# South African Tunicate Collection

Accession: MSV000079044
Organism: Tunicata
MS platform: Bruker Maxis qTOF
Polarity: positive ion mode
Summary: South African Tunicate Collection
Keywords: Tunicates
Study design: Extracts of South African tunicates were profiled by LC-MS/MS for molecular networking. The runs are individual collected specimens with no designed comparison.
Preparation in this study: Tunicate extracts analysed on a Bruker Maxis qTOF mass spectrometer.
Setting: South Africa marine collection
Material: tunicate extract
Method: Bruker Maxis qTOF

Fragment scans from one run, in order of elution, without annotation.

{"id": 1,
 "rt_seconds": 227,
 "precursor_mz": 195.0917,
 "mz": [91.041,117.048,133.975,155.973,178.065,179.066,193.161,195.092],
 "intensity": [7,7,7,14,7,6,12,100]}

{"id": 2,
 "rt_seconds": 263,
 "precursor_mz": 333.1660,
 "mz": [138.061,139.075,149.060,167.986,169.052,204.891,224.999,249.142,269.101,291.151,293.172,308.907,331.154,333.166],
 "intensity": [57,36,45,25,35,25,36,25,27,53,63,43,31,100]}

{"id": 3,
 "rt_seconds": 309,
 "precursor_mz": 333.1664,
 "mz": [109.100,147.087,149.061,150.071,163.116,169.164,246.116,266.119,290.893,293.094,295.080,308.893,309.903,330.855,331.106,331.154,331.180,333.165],
 "intensity": [8,13,17,10,7,8,8,7,5,6,8,12,6,7,6,7,11,100]}

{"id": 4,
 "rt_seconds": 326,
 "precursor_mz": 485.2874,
 "mz": [187.151,209.137,210.137,213.162,227.143,241.151,245.081,261.111,262.112,267.092,279.078,337.252,338.255,356.654,357.094,412.281,413.153,413.266,430.296,448.308,449.317,466.316,467.324,470.287,485.292],
 "intensity": [22,21,32,32,19,19,26,97,18,37,22,49,32,29,60,96,20,100,45,71,28,67,30,20,25]}

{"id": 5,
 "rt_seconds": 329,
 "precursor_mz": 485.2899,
 "mz": [135.117,161.132,209.141,213.163,227.144,261.104,262.123,264.127,315.126,333.174,335.163,337.250,338.255,375.093,412.281,413.270,430.290,431.302,448.318,449.321,466.321,467.324,468.329,470.286,483.200,483.244,483.320,485.288],
 "intensity": [24,17,33,18,16,54,41,18,40,33,24,45,36,18,93,100,45,38,32,24,60,29,18,34,18,16,24,23]}

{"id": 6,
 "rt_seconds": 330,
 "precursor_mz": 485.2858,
 "mz": [158.084,175.152,209.133,211.145,227.145,227.186,243.168,245.119,261.111,262.112,295.246,316.163,319.244,336.121,337.247,338.249,349.210,409.664,412.286,413.283,430.294,431.162,448.314,466.315,467.314,470.286,471.295,485.289],
 "intensity": [23,24,33,31,18,34,26,47,36,18,26,17,26,25,33,17,17,25,97,84,42,17,29,100,41,28,16,22]}

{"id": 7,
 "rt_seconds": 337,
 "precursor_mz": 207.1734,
 "mz": [91.941,93.069,94.064,107.084,108.078,122.097,124.076,126.088,126.139,134.095,145.009,151.113,154.117,163.026,174.085,178.157,179.118,183.024,192.177,193.132,207.172],
 "intensity": [30,27,38,27,37,41,42,19,31,20,37,27,22,38,23,49,27,40,45,20,100]}

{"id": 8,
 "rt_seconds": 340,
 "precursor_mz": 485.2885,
 "mz": [158.081,175.111,199.152,201.165,209.133,211.151,213.164,227.146,227.183,229.159,261.115,295.211,319.241,337.253,338.257,412.283,413.284,414.282,430.295,431.297,448.307,449.311,466.315,467.323,468.317,470.292,476.297,485.289],
 "intensity": [11,11,11,10,14,10,17,16,21,14,10,14,10,43,31,100,32,10,78,21,46,14,80,29,15,22,10,53]}

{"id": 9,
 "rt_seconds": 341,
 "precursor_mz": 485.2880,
 "mz": [158.083,159.113,184.089,198.136,199.147,209.129,213.164,227.139,227.176,248.139,261.114,279.163,286.144,299.160,317.187,319.243,320.249,337.253,338.252,412.286,413.284,414.727,430.293,448.308,466.320,467.316,470.282,471.289],
 "intensity": [21,15,19,16,15,18,26,27,22,17,22,15,16,17,14,24,20,37,26,100,66,16,72,41,84,40,43,16]}

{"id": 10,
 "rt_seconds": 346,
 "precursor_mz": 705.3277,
 "mz": [149.058,163.114,261.080,262.085,279.091,280.094,297.101,357.092,375.106,376.101,393.113,413.154,414.156,469.211,483.207,484.208,485.205,505.144,506.192,523.157,541.161,542.170,579.219,597.225,635.272,653.289,654.292,691.355],
 "intensity": [8,19,43,12,51,12,58,15,20,6,34,9,5,9,100,36,6,22,5,6,17,5,11,34,10,42,8,5]}

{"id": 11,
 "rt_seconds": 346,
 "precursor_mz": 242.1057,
 "mz": [107.047,124.048,148.119,149.057,149.096,153.078,167.069,173.021,189.057,207.069,207.134,209.112,223.027,225.090,225.199,235.095,240.170,240.209],
 "intensity": [71,47,46,83,67,51,35,33,71,35,42,58,100,41,49,69,33,39]}

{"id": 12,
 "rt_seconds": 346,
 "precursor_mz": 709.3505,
 "mz": [107.052,149.057,163.112,279.094,280.093,297.102,333.166,357.093,358.093,375.101,376.108,393.112,394.115,413.155,463.138,483.205,484.207,505.150,506.152,541.166,542.178,597.229,598.243,635.276,653.289,654.295,691.355,709.355],
 "intensity": [21,14,30,22,13,29,17,43,13,53,26,72,13,24,17,36,31,33,19,49,19,57,24,16,100,34,13,41]}

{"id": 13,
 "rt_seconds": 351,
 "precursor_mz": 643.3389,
 "mz": [136.055,256.134,273.246,311.180,331.164,333.166,334.168,335.183,336.184,337.104,355.204,410.051],
 "intensity": [6,6,7,4,8,100,30,18,4,19,4,7]}

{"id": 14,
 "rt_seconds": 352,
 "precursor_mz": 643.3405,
 "mz": [159.882,238.121,277.103,311.192,315.100,329.132,331.157,333.169,334.173,335.183,336.193,337.108,338.111,353.151,381.130,433.177,627.362,641.342,643.342],
 "intensity": [4,3,5,5,3,2,3,100,14,8,3,13,8,3,3,3,3,3,4]}

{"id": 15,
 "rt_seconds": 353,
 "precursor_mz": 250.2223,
 "mz": [98.974,105.071,121.064,135.079,136.087,145.098,149.094,150.108,151.119,153.123,159.083,163.117,164.116,165.091,165.128,177.093,177.130,187.075,191.103,206.944,232.205,248.196,248.216,250.226],
 "intensity": [18,22,28,16,100,15,59,18,23,16,45,55,16,32,54,37,21,15,26,23,17,17,26,97]}

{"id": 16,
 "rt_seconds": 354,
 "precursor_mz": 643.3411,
 "mz": [311.182,331.147,333.167,334.169,335.179,336.186,337.103,338.107,375.226,413.271,422.187,502.207,529.243,533.281,555.198,579.148,641.270],
 "intensity": [3,3,100,21,13,3,19,3,4,3,3,4,4,4,4,3,3]}

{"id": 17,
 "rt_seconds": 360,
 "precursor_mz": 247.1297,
 "mz": [111.082,119.086,133.002,135.080,136.089,137.096,145.007,145.106,149.097,151.106,157.099,163.018,163.111,173.096,175.148,217.154,226.137,229.111,234.138,245.080,245.106,245.126,245.160,247.129],
 "intensity": [26,23,15,16,35,18,13,17,40,16,12,16,15,13,13,14,18,17,18,25,41,37,14,100]}

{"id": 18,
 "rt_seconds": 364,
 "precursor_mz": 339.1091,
 "mz": [182.053,205.162,290.941,293.070,293.170,311.125,319.195,337.107,337.201,337.235],
 "intensity": [4,6,5,4,7,6,6,100,21,8]}

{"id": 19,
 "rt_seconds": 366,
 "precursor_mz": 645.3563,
 "mz": [161.106,221.124,239.122,267.191,279.081,295.193,297.090,317.166,319.081,333.168,334.175,335.183,336.186,337.029,337.105,337.179,338.107,508.298,613.320,642.355,643.340],
 "intensity": [2,2,3,2,3,3,3,2,3,100,21,79,21,3,33,2,7,2,2,2,2]}

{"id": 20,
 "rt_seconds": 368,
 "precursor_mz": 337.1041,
 "mz": [145.104,157.009,174.064,205.082,207.067,210.108,211.101,220.109,221.156,246.272,249.136,251.096,251.123,269.136,293.175,295.111,299.098,303.196,317.170,334.171,335.184,335.254,335.292,335.392,337.105],
 "intensity": [4,3,4,7,3,4,4,5,3,4,4,5,5,3,6,3,3,3,6,2,88,7,7,2,100]}

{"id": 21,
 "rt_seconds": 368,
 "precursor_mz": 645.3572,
 "mz": [189.024,235.203,295.191,297.094,312.181,317.183,321.138,329.169,332.193,333.168,334.171,335.183,336.184,337.105,338.109,339.105,367.158,407.184,461.185,643.255],
 "intensity": [4,3,4,3,3,5,4,3,3,100,11,42,10,28,16,3,4,5,4,5]}

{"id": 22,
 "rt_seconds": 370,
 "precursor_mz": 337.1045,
 "mz": [149.098,208.000,258.870,293.176,317.217,335.184,335.286,337.104],
 "intensity": [3,3,2,2,1,15,5,100]}

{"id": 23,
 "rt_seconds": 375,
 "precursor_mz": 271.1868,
 "mz": [142.129,149.133,151.113,152.103,171.092,198.139,202.135,209.093,213.149,235.135,240.230,254.091,271.188],
 "intensity": [8,6,8,8,6,8,9,7,11,14,6,8,100]}

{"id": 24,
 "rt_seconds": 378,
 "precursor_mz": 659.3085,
 "mz": [155.102,226.134,237.114,293.069,293.293,311.084,311.183,329.093,331.119,333.167,334.174,347.178,349.139,349.198,350.143,351.154,358.132,367.142,367.226,368.148,385.156,504.227,567.198,585.244,641.299,642.295,645.318,659.308],
 "intensity": [7,7,6,8,6,8,10,8,6,29,9,8,100,10,32,10,10,60,7,13,36,6,7,7,6,9,8,89]}

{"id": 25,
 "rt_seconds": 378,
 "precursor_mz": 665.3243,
 "mz": [144.082,243.023,255.129,279.085,281.076,299.084,300.093,315.098,333.168,349.130,353.160,353.229,354.159,355.148,356.153,357.160,367.136,373.165,385.142,428.271,481.080,511.714,512.201,626.949,645.320,646.320,662.307,663.321],
 "intensity": [6,10,8,6,6,32,9,6,21,8,8,7,7,100,17,7,7,9,9,6,6,6,7,7,24,12,6,7]}

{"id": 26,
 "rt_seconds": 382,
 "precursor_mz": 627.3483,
 "mz": [277.108,301.183,304.192,315.159,317.179,318.173,331.160,331.191,333.169,334.170,335.183,336.176,337.103,338.108,625.384],
 "intensity": [5,6,6,4,18,4,10,7,100,24,12,7,26,8,7]}

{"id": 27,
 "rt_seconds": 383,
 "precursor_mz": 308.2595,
 "mz": [111.046,125.060,132.101,135.119,145.101,153.053,163.109,167.029,176.104,181.125,191.106,195.105,209.117,219.101,223.112,237.113,252.036,253.114,255.123,263.160,265.180,280.950,291.155,292.264,293.175,293.276,306.181,308.263],
 "intensity": [17,8,6,8,8,34,8,6,5,6,25,6,87,8,6,100,7,5,60,8,17,6,9,8,26,6,5,13]}

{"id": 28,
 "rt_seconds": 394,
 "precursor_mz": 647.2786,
 "mz": [149.058,255.299,273.220,331.184,333.168,334.173,335.177,337.105,338.109,385.139,483.272],
 "intensity": [4,3,2,3,11,3,4,100,17,2,3]}

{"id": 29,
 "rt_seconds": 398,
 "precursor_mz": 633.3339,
 "mz": [317.123,317.165,317.193,319.218,327.125,334.174,335.064,336.206,337.106,338.109,339.108,339.158,339.251,340.156,341.175,341.204,573.261,613.319,631.340],
 "intensity": [7,6,10,7,6,10,8,10,100,32,11,28,11,6,11,6,6,6,12]}

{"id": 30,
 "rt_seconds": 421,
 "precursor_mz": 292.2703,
 "mz": [136.088,141.066,149.095,155.104,157.099,161.093,163.112,177.128,179.112,191.140,203.115,209.929,221.116,221.195,233.186,239.132,265.187,273.156,275.161,275.201,275.240,277.176,290.178,290.256,292.272],
 "intensity": [29,21,37,38,36,45,41,34,20,23,23,31,58,19,27,68,18,26,22,18,23,24,34,36,100]}

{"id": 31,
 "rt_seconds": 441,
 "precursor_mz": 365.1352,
 "mz": [123.080,157.086,158.097,164.120,176.045,181.159,211.170,217.125,218.093,235.168,249.075,257.169,266.259,269.061,275.191,291.189,307.111,309.154,313.248,322.159,331.114,348.131,349.267,363.198,363.251,363.319,365.135],
 "intensity": [3,4,3,3,3,4,4,3,5,5,3,3,4,5,4,5,3,3,3,3,4,5,3,9,3,16,100]}

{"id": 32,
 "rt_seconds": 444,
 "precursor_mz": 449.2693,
 "mz": [144.086,145.072,160.060,160.115,161.120,167.029,174.096,175.092,186.083,188.116,206.121,207.123,208.106,231.134,232.099,233.102,234.152,235.157,245.150,275.130,321.185,322.182,323.180,349.214,350.217,351.221,387.256,433.276],
 "intensity": [7,3,18,7,3,4,27,4,4,5,82,14,3,7,19,3,25,5,5,6,44,10,5,100,19,5,3,3]}

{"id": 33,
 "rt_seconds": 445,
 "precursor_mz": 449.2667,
 "mz": [88.077,129.061,134.080,144.087,145.085,160.059,160.115,161.069,173.865,174.096,175.100,204.107,206.120,207.123,231.098,231.232,232.098,234.152,235.157,247.138,255.155,321.185,322.187,349.214,350.218,351.217,359.205,447.243],
 "intensity": [3,4,2,7,2,16,9,3,3,13,4,4,65,9,4,3,9,10,5,3,3,30,8,100,18,5,3,4]}

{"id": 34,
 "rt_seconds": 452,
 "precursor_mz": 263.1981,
 "mz": [105.071,113.053,119.087,122.099,124.077,125.084,126.089,133.099,140.106,152.122,154.123,163.070,163.114,165.090,181.123,204.148,205.080,206.194,209.120,225.132,234.219,235.138,245.821,248.238,261.104,261.187,261.219,263.199],
 "intensity": [77,53,28,36,43,47,49,46,36,53,50,34,88,36,32,34,45,39,50,35,75,94,55,76,82,66,56,100]}

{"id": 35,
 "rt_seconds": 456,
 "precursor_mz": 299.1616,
 "mz": [117.070,137.133,179.189,187.066,194.114,211.072,230.132,231.132,243.176,244.120,244.954,255.171,257.148,257.243,268.145,274.164,275.252,277.097,277.146,279.189,279.257,282.283,295.084,297.139,297.247,297.288,299.161],
 "intensity": [4,6,4,3,3,4,4,3,2,3,4,4,5,6,3,3,3,2,3,3,3,4,5,2,3,4,100]}

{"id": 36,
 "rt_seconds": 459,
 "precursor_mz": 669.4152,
 "mz": [199.101,329.202,355.183,665.465,666.478,667.475,669.418],
 "intensity": [1,1,1,1,2,1,100]}

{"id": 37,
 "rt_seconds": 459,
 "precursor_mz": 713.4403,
 "mz": [365.132,403.239,419.223,421.223,443.256,456.257,709.478,713.443],
 "intensity": [3,4,4,3,3,4,3,100]}

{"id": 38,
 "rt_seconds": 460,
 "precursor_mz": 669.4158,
 "mz": [206.092,294.149,317.208,331.227,353.200,353.235,355.206,365.138,366.139,401.174,411.172,421.229,445.786,572.416,669.419],
 "intensity": [4,5,3,3,2,3,3,4,4,3,3,2,4,4,100]}

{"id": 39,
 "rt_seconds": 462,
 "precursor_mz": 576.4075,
 "mz": [133.097,148.084,165.092,233.189,265.165,277.219,293.208,295.227,296.198,297.066,297.238,301.141,302.136,302.141,303.151,307.221,317.216,318.223,334.169,337.108,365.137,447.263,462.298,518.324,529.342,559.381,560.389,576.410],
 "intensity": [9,10,9,16,9,15,11,12,12,14,9,100,17,13,10,14,8,16,12,11,22,15,9,11,10,43,23,58]}

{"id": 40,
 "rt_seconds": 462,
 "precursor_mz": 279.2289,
 "mz": [66.995,95.085,100.111,121.027,124.108,133.099,139.097,140.107,148.058,149.024,150.027,161.097,205.085,219.182,224.206,233.078,235.209,248.233,254.105,261.219,263.239,277.153,277.214,277.253,279.228],
 "intensity": [2,2,2,9,2,2,2,3,2,100,6,3,3,3,2,2,3,3,2,4,4,8,4,8,11]}

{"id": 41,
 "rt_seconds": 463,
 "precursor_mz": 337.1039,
 "mz": [165.086,221.120,222.117,252.231,278.203,280.268,288.183,293.180,299.166,317.315,321.277,335.097,335.126,335.181,335.219,337.106],
 "intensity": [11,5,7,6,7,5,7,5,5,8,12,5,20,7,9,100]}

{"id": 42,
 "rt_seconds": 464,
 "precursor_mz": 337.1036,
 "mz": [134.113,197.057,221.118,235.162,236.124,249.144,277.170,281.123,293.176,299.157,319.675,335.128,335.183,335.220,335.259,337.105],
 "intensity": [8,9,6,5,7,8,10,9,10,6,8,14,6,14,11,100]}

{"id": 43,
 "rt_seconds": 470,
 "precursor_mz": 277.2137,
 "mz": [94.088,121.028,131.054,137.099,149.024,150.029,163.041,164.144,165.127,175.149,205.080,221.116,223.090,256.187,258.189,259.206,262.247,275.200,275.237,277.217],
 "intensity": [2,7,3,6,100,5,2,2,2,2,4,3,3,3,2,3,3,5,4,7]}

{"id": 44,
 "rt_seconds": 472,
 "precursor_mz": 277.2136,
 "mz": [66.043,118.885,127.082,133.931,149.023,150.027,162.133,190.137,205.088,219.173,220.128,233.081,236.203,243.801,256.030,275.162,275.199,275.234,277.214],
 "intensity": [2,3,2,2,100,11,2,2,3,2,2,2,2,2,2,4,3,3,9]}

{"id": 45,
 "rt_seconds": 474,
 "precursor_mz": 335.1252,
 "mz": [263.235,277.036,292.146,306.214,316.303,333.165,333.246,335.125],
 "intensity": [3,3,3,3,2,23,2,100]}

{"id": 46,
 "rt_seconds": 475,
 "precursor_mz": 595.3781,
 "mz": [116.070,184.066,186.087,209.191,210.189,227.204,283.225,284.233,301.139,315.191,317.203,318.213,319.185,325.141,329.254,331.179,333.170,335.130,336.130,337.106,337.140,339.181,509.262,515.344,592.405,593.357,595.380],
 "intensity": [7,5,5,6,7,7,34,8,17,7,8,6,6,5,7,7,10,37,19,9,11,6,7,7,8,7,100]}

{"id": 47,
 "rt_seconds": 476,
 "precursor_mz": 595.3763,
 "mz": [127.036,205.108,221.158,253.126,283.225,297.079,299.218,301.144,302.143,315.192,315.233,316.224,317.127,317.208,317.248,318.211,319.161,319.227,320.266,333.163,335.127,336.133,337.101,347.153,400.788,424.246,592.412,595.380],
 "intensity": [6,6,6,6,13,5,11,24,10,7,9,6,6,13,7,7,5,7,5,5,5,5,9,5,6,6,9,100]}

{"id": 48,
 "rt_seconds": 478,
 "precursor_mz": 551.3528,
 "mz": [62.082,111.040,138.852,216.088,231.111,259.123,273.180,275.199,277.212,281.248,283.223,287.143,295.056,301.140,302.144,307.263,329.202,334.311,477.230,509.281,549.331,551.354],
 "intensity": [3,5,5,4,4,5,6,5,7,3,4,7,5,26,5,3,4,5,3,5,3,100]}

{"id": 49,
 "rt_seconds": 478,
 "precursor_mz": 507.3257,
 "mz": [133.087,201.092,207.182,209.189,223.092,231.104,232.129,233.075,245.079,296.240,297.202,299.168,299.820,301.142,302.144,303.161,303.226,333.193,345.697,358.290,504.371,505.344,507.327],
 "intensity": [4,4,3,4,3,3,3,3,5,4,3,3,4,100,27,3,5,3,4,4,4,3,39]}

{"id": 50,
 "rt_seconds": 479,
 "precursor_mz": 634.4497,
 "mz": [133.087,146.123,147.085,155.164,164.111,205.011,209.191,228.071,247.203,297.099,299.149,301.138,328.266,347.026,353.285,356.235,358.248,359.219,359.260,361.251,365.141,398.176,401.246,419.224,547.334,547.860,617.418,634.448],
 "intensity": [34,25,24,27,27,25,20,20,19,25,26,58,25,25,31,27,37,22,40,29,22,25,28,20,28,27,24,100]}

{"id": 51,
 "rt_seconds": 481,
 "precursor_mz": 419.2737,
 "mz": [111.080,130.126,140.067,153.126,191.105,209.190,210.194,211.171,235.131,247.202,293.143,297.064,301.135,325.217,327.177,375.241,385.299,416.252,417.207,419.277],
 "intensity": [5,7,7,6,7,83,28,5,5,5,5,5,5,5,6,7,5,5,5,100]}
